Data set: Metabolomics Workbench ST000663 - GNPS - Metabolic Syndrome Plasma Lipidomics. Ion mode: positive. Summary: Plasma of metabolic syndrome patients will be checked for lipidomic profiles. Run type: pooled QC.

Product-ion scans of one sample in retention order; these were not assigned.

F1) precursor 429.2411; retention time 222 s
73.0462 26; 220.9954 60; 281.0020 51; 295.2027 69; 309.1725 18;
327.0732 110; 366.8483 77; 369.1855 58; 369.2038 39; 429.2411 999

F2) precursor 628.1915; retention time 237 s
207.0307 46; 223.0636 250; 266.9986 168; 281.0501 189; 285.0096 56;
297.0823 89; 341.0171 169; 355.0695 987; 371.1005 999; 429.0891 163;
445.1186 287; 593.1555 73; 611.1666 49; 628.1920 524

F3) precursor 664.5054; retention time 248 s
173.1500 91; 184.0718 55; 664.5063 999

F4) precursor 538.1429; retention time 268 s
191.0012 40; 207.0323 349; 209.0088 44; 223.0638 999; 225.0417 207;
281.0511 839; 297.0800 111; 299.0616 302; 326.9769 17; 415.0385 25;
503.1110 83; 521.1205 305; 538.1476 256

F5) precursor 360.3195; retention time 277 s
105.0340 221; 163.0747 999; 214.9551 65; 232.9629 27; 240.9867 25;
258.9510 28; 300.0230 28; 307.1991 25; 318.0415 20; 319.1348 22;
325.2427 54; 343.0954 65; 343.1532 153; 360.3222 888

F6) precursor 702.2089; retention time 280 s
149.0446 29; 223.0623 169; 267.0004 73; 281.0515 167; 297.0824 103;
299.0579 31; 341.0171 259; 355.0702 657; 359.0265 34; 371.1014 517;
429.0876 438; 445.1199 402; 667.1702 100; 702.2128 999

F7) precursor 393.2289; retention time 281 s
57.0708 28; 71.0869 60; 113.1348 45; 114.1352 28; 149.0239 999;
150.0264 852; 151.0286 520; 167.0332 82; 167.0409 27; 168.0371 105;
169.0361 58; 272.9451 32; 280.1624 60; 281.1624 145

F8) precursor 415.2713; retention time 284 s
88.1117 41; 148.9021 35; 172.9503 28; 206.8624 35; 222.7897 32;
222.8951 32; 227.1729 76; 249.9488 34; 256.9601 120; 268.9155 36;
303.0813 180; 303.1435 25; 354.9117 91; 415.2700 999

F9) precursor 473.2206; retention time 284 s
117.0121 68; 143.1017 45; 147.0214 110; 165.0322 32; 220.9388 38;
225.0654 38; 228.9983 67; 305.0325 129; 308.8811 44; 335.1693 46;
361.0930 120; 361.1094 36; 417.1610 999; 473.2186 476

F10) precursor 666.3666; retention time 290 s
223.0535 11; 271.2070 13; 279.1089 16; 335.1775 18; 433.1531 14;
453.1237 41; 509.1871 121; 565.2454 96; 621.3093 855; 666.3633 999

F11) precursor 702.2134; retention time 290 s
223.0629 150; 266.9986 118; 281.0507 176; 285.0085 34; 297.0816 95;
341.0169 296; 355.0695 703; 359.0279 59; 371.1007 605; 429.0877 453;
445.1196 421; 519.1367 36; 667.1732 129; 702.2107 999

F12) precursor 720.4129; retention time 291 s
83.0881 13; 100.1129 102; 184.0697 12; 355.0688 12; 368.1096 8;
621.3011 60; 621.3217 10; 701.5519 16; 720.4087 999

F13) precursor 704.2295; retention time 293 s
223.0641 329; 341.0183 350; 343.0161 417; 355.0704 822; 356.0715 489;
357.0684 999; 371.1009 759; 372.1015 465; 373.1000 890; 429.0881 410;
431.0870 854; 445.1198 355; 447.1191 850; 669.1744 495

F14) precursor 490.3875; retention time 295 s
83.0892 33; 100.1125 966; 100.1204 190; 371.2470 452; 391.2958 625;
417.9192 221; 473.1249 78; 473.1526 471; 490.3867 999

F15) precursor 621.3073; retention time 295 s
215.1333 46; 223.0531 92; 231.2498 19; 271.2108 26; 279.1209 28;
335.1748 72; 374.8379 18; 376.8694 25; 453.1173 103; 509.1813 280;
526.2119 15; 565.2394 141; 565.2667 23; 621.3058 999

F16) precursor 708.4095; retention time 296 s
88.1124 171; 184.0706 6; 708.4114 999

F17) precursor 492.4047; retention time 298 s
102.1283 999; 251.0496 97; 269.1691 22; 307.1053 82; 363.1497 21;
363.1698 220; 370.0127 17; 411.0988 31; 419.2331 128; 419.2613 13;
450.1922 14; 475.2634 14; 475.3004 335; 492.4094 188

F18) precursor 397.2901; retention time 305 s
149.0245 268; 150.0260 161; 155.0321 150; 173.0410 306; 216.9492 91;
232.9025 54; 256.9653 169; 274.9759 79; 285.1660 213; 303.1804 88;
316.9905 56; 338.9760 45; 380.2106 230; 397.2904 999

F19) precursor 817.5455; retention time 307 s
163.1112 85; 179.1058 62; 219.1730 318; 364.1870 54; 414.2669 76;
470.2270 82; 526.2900 104; 576.2701 88; 632.3235 198; 688.3965 323;
744.4624 127; 800.4941 56; 800.5240 94; 817.5411 999

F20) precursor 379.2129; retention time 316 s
71.0880 101; 149.0222 454; 172.9441 234; 214.9504 999; 232.9696 320;
256.9636 393; 256.9977 129; 258.9517 129; 258.9673 168; 274.9853 244;
275.0118 236; 276.9568 141; 318.9682 95; 318.9938 239

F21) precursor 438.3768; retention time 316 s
89.0587 187; 133.0844 277; 149.0231 129; 177.1171 141; 195.1233 128;
239.1499 999; 256.9653 453; 257.9627 170; 257.9740 102; 271.9782 140;
285.1691 143; 352.0302 119; 397.2895 450; 421.3548 449

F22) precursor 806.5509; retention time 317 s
184.0724 185; 222.0884 35; 341.1248 41; 354.1298 19; 438.2250 17;
537.3412 74; 550.3498 42; 569.3272 16; 578.3872 14; 606.4091 34;
621.4349 61; 650.4387 95; 661.4639 111; 806.5505 999

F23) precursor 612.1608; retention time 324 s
207.0291 128; 223.0614 316; 225.0451 86; 265.0223 33; 266.9986 43;
281.0510 822; 297.0802 650; 299.0594 250; 355.0675 999; 371.0987 58;
373.0816 53; 595.1318 271; 595.1527 43; 612.1587 704

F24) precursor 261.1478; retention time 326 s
98.9764 999; 99.9774 230; 116.9903 76; 139.0078 138; 140.0044 128;
141.0050 150; 158.9930 331; 159.0401 107; 159.9994 261; 178.0158 94;
200.0625 119; 201.0253 60; 201.0518 60; 201.0605 133

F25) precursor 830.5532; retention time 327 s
184.0744 182; 222.0857 38; 502.3116 25; 550.3475 90; 560.3260 13;
605.4017 191; 637.3959 47; 645.3985 7; 645.4326 93; 674.4390 29;
685.4467 86; 685.4780 52; 730.4457 15; 830.5517 999

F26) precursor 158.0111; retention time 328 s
57.9435 39; 98.9748 999; 158.0136 129

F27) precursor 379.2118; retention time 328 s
71.0868 97; 98.9748 58; 149.0230 345; 149.0428 106; 172.9392 76;
172.9448 277; 214.9529 999; 232.9668 287; 256.9581 93; 258.9624 326;
272.9114 143; 275.0103 431; 318.9635 103; 379.2082 109

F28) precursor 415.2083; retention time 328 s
89.1157 14; 119.0835 33; 184.0717 41; 190.9056 10; 256.9604 48;
303.0875 26; 354.9241 57; 364.2454 78; 364.2620 125; 415.2084 999

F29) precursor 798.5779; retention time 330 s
113.1320 15; 149.0224 186; 167.0330 47; 184.0727 281; 261.1456 39;
279.1580 99; 391.2819 999; 391.3225 14; 408.3082 53; 614.4589 17;
738.4788 27; 739.4877 15; 795.9868 51

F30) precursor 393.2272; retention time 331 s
57.0731 49; 113.1327 28; 121.0329 32; 149.0227 999; 150.0262 807;
151.0286 449; 167.0332 139; 168.0353 122; 169.0360 63; 272.9411 33;
280.1672 87; 281.1612 32; 393.2215 70; 393.2327 38

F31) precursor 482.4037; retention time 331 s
88.1161 48; 89.0582 24; 89.0617 76; 133.0845 135; 133.1001 29;
149.0246 78; 177.1105 85; 223.0570 57; 283.1735 576; 299.0858 44;
465.3732 138; 482.3980 999

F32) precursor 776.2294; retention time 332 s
223.0633 59; 266.9988 56; 281.0511 148; 297.0822 69; 299.0613 39;
341.0180 149; 355.0694 464; 371.1004 443; 429.0881 234; 445.1205 242;
503.1082 153; 519.1343 55; 741.1937 182; 776.2303 999

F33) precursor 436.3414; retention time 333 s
57.0722 11; 71.0893 37; 119.0888 16; 149.0234 684; 167.0310 75;
376.0303 84; 391.2917 492; 401.3387 87; 419.2664 59; 419.3124 460;
436.3352 999

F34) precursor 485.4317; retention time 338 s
59.0653 325; 214.9885 355; 215.0237 266; 258.9792 350; 259.0097 234;
277.0362 543; 320.9958 585; 321.0237 260; 364.9748 462; 380.9948 212;
383.0181 355; 425.0403 598; 443.0631 636; 485.4329 999

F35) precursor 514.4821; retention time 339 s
88.1126 999; 124.0896 46; 413.2026 168; 514.4771 750

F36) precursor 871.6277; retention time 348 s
88.1129 181; 104.1045 38; 184.0710 38; 573.4869 37; 666.4601 72;
725.5611 202; 726.5767 50; 727.5731 50; 756.5341 34; 778.5332 52;
810.4893 89; 840.4976 72; 854.4180 36; 871.6151 999

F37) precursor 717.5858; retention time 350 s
184.0739 468; 520.5123 22; 526.5148 119; 542.4956 119; 640.4728 24;
650.5282 124; 666.4742 68; 666.5027 58; 699.5952 86; 704.5755 42;
706.5811 34; 709.5809 482; 709.6269 34; 717.5776 999

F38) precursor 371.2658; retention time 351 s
86.1022 82; 95.0878 28; 104.1067 29; 118.9219 69; 162.9444 243;
180.9547 57; 222.0224 79; 240.0322 77; 247.2372 44; 264.2697 257;
268.2631 90; 354.3728 53; 362.2573 393; 371.2672 999

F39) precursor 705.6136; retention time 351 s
86.0984 14; 125.0007 23; 184.0736 999; 185.0762 309; 186.0775 128;
687.5732 38; 703.3200 16

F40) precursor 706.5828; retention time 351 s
184.0728 266; 185.0772 106; 186.0770 89; 187.0822 14; 650.5184 8;
688.5726 27; 703.5768 11; 706.5812 999

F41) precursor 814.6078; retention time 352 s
184.0730 119; 756.5501 999; 814.6013 210

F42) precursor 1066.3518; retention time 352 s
184.0733 142; 502.5258 39; 666.4777 112; 666.5027 17; 667.4625 24;
703.5735 652; 704.5814 232; 714.5453 23; 715.0709 20; 725.5555 407;
726.5581 256; 806.6018 14; 1045.7125 13; 1066.3418 999

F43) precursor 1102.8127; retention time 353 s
542.4925 27; 666.4810 86; 703.5704 31; 709.5896 31; 710.5787 25;
725.5576 428; 726.5606 19; 727.5486 31; 751.0300 19; 804.5178 33;
804.5609 46; 806.5907 20; 1099.2600 31; 1102.8147 999

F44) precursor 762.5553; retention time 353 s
184.0727 210; 185.0765 34; 444.2146 21; 502.3302 72; 503.3182 20;
599.5229 22; 622.4200 20; 638.4265 20; 652.4377 23; 664.2540 24;
703.4603 22; 703.5722 133; 704.5780 787; 762.5508 999

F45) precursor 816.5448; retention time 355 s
184.0743 228; 297.0143 72; 459.1867 69; 518.2735 285; 591.4236 71;
756.4921 92; 757.5568 252; 758.5555 999; 774.5001 131; 785.5306 126;
804.5527 201; 806.5954 95; 807.5803 124; 808.5889 110

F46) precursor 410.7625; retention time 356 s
86.0961 32; 149.0242 257; 150.0257 159; 151.0277 73; 163.0101 43;
168.0359 43; 169.0389 40; 280.1520 47; 319.1956 999; 337.2044 255;
393.2336 92; 393.2842 168; 393.3196 61; 410.7624 310

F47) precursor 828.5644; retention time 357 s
146.9822 47; 184.0736 133; 623.4901 72; 645.4840 896; 769.4764 999;
782.5523 98; 782.5760 55; 783.5834 36; 802.0532 32

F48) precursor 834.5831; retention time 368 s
184.0732 168; 222.0890 29; 341.1218 25; 354.1328 21; 565.3727 82;
578.3795 44; 597.3589 19; 634.4419 49; 649.4653 102; 677.4645 17;
678.4692 95; 681.4601 21; 689.4975 95; 834.5856 999

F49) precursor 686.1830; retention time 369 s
207.0311 36; 223.0637 129; 266.9998 98; 281.0507 263; 285.0109 40;
297.0833 157; 299.0608 50; 341.0210 33; 355.0702 999; 371.1014 708;
373.0819 59; 429.0838 168; 669.1445 55; 686.1839 997

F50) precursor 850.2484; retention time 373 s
223.0638 44; 266.9999 35; 281.0515 104; 297.0830 46; 341.0185 127;
355.0706 510; 371.1016 398; 429.0887 216; 445.1199 247; 503.1076 71;
519.1396 45; 577.1251 36; 815.2121 178; 850.2502 999

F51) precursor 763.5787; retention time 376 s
86.1000 6; 124.9968 13; 184.0748 114; 185.0764 75; 186.0792 57;
187.0778 22; 188.0816 13; 761.5887 18; 763.5845 999

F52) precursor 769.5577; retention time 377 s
184.0727 253; 185.0757 39; 186.0752 21; 502.3226 52; 575.5028 40;
597.4609 25; 597.4923 97; 721.4802 169; 758.5692 999; 759.5729 183;
760.5783 208; 761.5733 156; 762.5810 57; 769.5540 135

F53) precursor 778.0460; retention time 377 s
478.3304 167; 479.3244 26; 502.3273 197; 503.3353 45; 575.5012 55;
576.5061 20; 605.1930 19; 649.4215 44; 649.9251 38; 664.2741 22;
737.4421 33; 758.5751 27; 759.5712 26; 778.0450 999

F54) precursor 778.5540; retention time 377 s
184.0709 32; 478.3282 126; 479.3312 47; 502.2502 21; 502.3260 127;
503.3273 80; 575.4956 22; 576.5076 73; 637.9238 29; 649.9308 44;
650.4288 42; 738.4479 33; 758.5840 50; 778.5444 999

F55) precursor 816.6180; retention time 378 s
184.0728 123; 758.5682 999; 816.6205 180

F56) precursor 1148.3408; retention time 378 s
184.0732 52; 502.3174 11; 721.4803 54; 721.5064 15; 758.5660 722;
759.5887 13; 780.5519 999; 1020.2419 10; 1148.3387 595

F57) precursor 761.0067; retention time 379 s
86.0974 16; 124.9999 36; 184.0734 999; 185.0762 311; 186.0777 125;
758.1314 43

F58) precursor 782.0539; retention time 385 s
146.9820 134; 184.0740 469; 575.5034 123; 576.4813 100; 576.5090 265;
597.4730 112; 598.4890 942; 721.4730 172; 722.4795 999; 758.5591 190;
759.5668 260; 760.5818 154; 761.5724 92; 780.5463 86

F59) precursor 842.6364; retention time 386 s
184.0738 108; 784.5845 999; 842.6359 175

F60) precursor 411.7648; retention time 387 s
86.0974 45; 149.0199 52; 150.0268 74; 162.9435 47; 317.1759 46;
319.1957 999; 321.2082 195; 337.2076 310; 339.2322 126; 345.2089 330;
394.2329 85; 394.2893 45; 394.3183 91; 411.7704 389

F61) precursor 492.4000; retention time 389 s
100.1154 36; 102.1277 999; 251.0402 164; 251.0580 254; 307.0984 31;
307.1086 94; 307.1152 121; 341.0712 132; 363.1715 813; 419.2311 70;
475.2882 936; 492.4038 435

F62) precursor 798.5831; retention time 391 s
149.0224 118; 167.0330 56; 184.0730 135; 185.0773 31; 186.0757 17;
261.1442 21; 279.1587 68; 391.2841 609; 555.5490 14; 738.6061 42;
766.5692 19; 788.5505 26; 790.5635 20; 798.5879 999

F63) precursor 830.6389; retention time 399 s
184.0734 127; 647.5009 21; 743.5775 49; 771.4907 28; 772.5829 999;
830.6320 235

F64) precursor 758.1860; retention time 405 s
86.1004 22; 125.0005 26; 184.0732 999; 185.0695 14; 281.0618 11;
355.0717 12; 574.5066 26; 733.6138 47; 739.6224 53

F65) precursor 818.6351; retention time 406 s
184.0732 168; 760.5823 999

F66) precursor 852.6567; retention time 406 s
184.0700 141; 185.1323 20; 779.5556 11; 792.4883 42; 792.5359 53;
793.6130 21; 794.6079 999; 800.5521 11; 852.6492 145

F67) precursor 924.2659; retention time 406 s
223.0626 33; 267.0003 30; 281.0510 84; 297.0829 37; 341.0180 107;
355.0702 395; 359.0280 27; 371.1013 395; 429.0881 347; 445.1202 247;
503.1059 52; 519.1381 51; 889.2310 210; 924.2675 999

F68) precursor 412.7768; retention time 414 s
86.1004 19; 162.9517 17; 163.0148 17; 319.1948 999; 323.2263 139;
337.2020 258; 412.7787 137

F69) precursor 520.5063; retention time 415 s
89.0599 38; 184.0744 198; 252.2652 64; 264.2657 435; 264.2782 147;
282.2812 387; 491.3165 133; 503.3107 135; 520.5058 999

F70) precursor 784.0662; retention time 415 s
86.0949 29; 184.0736 999; 185.0817 102; 600.5344 39; 724.4987 21;
758.5895 65; 761.6127 22; 762.5634 65; 763.5731 22; 763.6356 66

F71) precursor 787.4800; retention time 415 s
86.0973 16; 125.0003 39; 184.0735 999; 185.0764 182; 785.0758 47

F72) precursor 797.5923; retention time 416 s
146.9848 17; 184.0736 233; 185.0760 25; 502.3314 67; 506.3580 18;
603.5234 17; 603.5416 12; 625.5183 102; 749.5078 150; 786.5961 999;
787.6009 83; 788.6176 70; 789.6146 52; 790.6271 15

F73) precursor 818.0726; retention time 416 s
184.0751 91; 502.3307 93; 506.3556 112; 507.3733 108; 526.3317 57;
527.3309 23; 603.5258 53; 627.5330 25; 675.9459 34; 751.5159 27;
759.5489 114; 765.4599 37; 810.5930 159; 818.0729 999

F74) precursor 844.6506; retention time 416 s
184.0736 103; 786.5995 999; 844.6479 175

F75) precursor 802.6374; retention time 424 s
184.0730 351; 185.0768 46; 603.5325 53; 683.5119 22; 737.5125 16;
742.5683 207; 743.5575 27; 744.5864 999; 774.6127 15; 786.5942 41;
796.5633 19; 796.5916 31; 796.6204 16; 800.6200 26

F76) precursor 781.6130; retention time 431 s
598.5498 109; 722.5414 202; 779.1048 6; 779.1495 8; 781.6125 999

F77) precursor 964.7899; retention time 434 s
413.2646 202; 504.1101 16; 574.5150 999; 822.5854 10; 860.6437 21;
862.5452 11; 964.7863 419

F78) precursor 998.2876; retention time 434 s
266.9986 24; 281.0512 91; 297.0824 24; 299.0623 24; 341.0186 103;
355.0706 328; 359.0287 24; 371.1014 364; 429.0883 275; 445.1194 240;
503.1067 150; 519.1381 49; 963.2490 204; 998.2842 999

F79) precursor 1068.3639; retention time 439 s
88.1121 175; 553.3892 38; 788.6052 68; 810.5881 172; 811.6050 46;
1024.5110 77; 1033.2502 52; 1038.2056 52; 1068.3553 999

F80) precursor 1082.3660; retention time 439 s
100.1139 130; 102.1301 113; 811.6191 34; 833.6411 68; 1082.3619 999

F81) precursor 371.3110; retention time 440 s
59.0605 211; 59.0664 887; 88.1149 103; 129.0551 999; 268.2582 900

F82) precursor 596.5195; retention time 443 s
206.1503 13; 263.2278 22; 263.2495 29; 299.2553 423; 299.2784 13;
325.2657 68; 337.2738 433; 561.4811 999; 561.5245 21; 579.1706 43;
579.4984 32; 596.5187 614

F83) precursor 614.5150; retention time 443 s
100.1121 544; 252.9843 98; 266.9913 180; 268.9799 94; 281.0147 490;
327.0611 111; 369.3553 71; 414.9831 100; 551.2997 115; 561.5132 116;
563.3427 999; 567.3154 88; 579.3734 339; 597.3771 714

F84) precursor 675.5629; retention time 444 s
59.0638 245; 291.2341 15; 675.5536 999

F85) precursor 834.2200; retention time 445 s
184.0706 25; 223.0620 29; 266.9988 34; 281.0525 45; 297.0824 41;
299.0613 19; 341.0178 82; 355.0704 304; 371.1004 368; 429.0865 126;
445.1191 119; 650.5807 209; 774.5711 231; 834.2169 999

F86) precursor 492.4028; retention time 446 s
60.0819 42; 88.1123 19; 102.1284 999; 251.0435 16; 307.1117 212;
363.1697 245; 419.2344 216; 475.1768 30; 475.2957 360; 475.3258 15;
492.4086 156

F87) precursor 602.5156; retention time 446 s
88.0755 55; 88.1129 999; 483.3722 65; 602.5080 752

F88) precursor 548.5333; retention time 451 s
133.0882 45; 264.2690 530; 282.2808 109; 283.0009 66; 317.1053 70;
419.3550 154; 451.3715 235; 468.3876 442; 475.4101 156; 489.2408 58;
518.5359 222; 530.5284 240; 531.4138 465; 548.5367 999

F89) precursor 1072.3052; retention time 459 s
266.9983 23; 281.0507 83; 297.0810 26; 299.0606 22; 341.0165 84;
355.0691 326; 371.1005 342; 429.0877 241; 445.1183 260; 503.1051 125;
519.1368 56; 577.1245 37; 1037.2653 256; 1072.3005 999

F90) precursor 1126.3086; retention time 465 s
69.0471 20; 104.1130 12; 809.6486 134; 809.6847 17; 835.6631 170;
836.6777 119; 1126.3063 999

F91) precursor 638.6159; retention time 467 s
59.0628 85; 311.3045 22; 337.2721 94; 338.2774 195; 339.2830 234;
340.2934 179; 341.2973 155; 562.5580 27; 602.5287 51; 603.5237 999;
620.6032 31; 621.3249 24; 621.5349 114; 638.6121 556
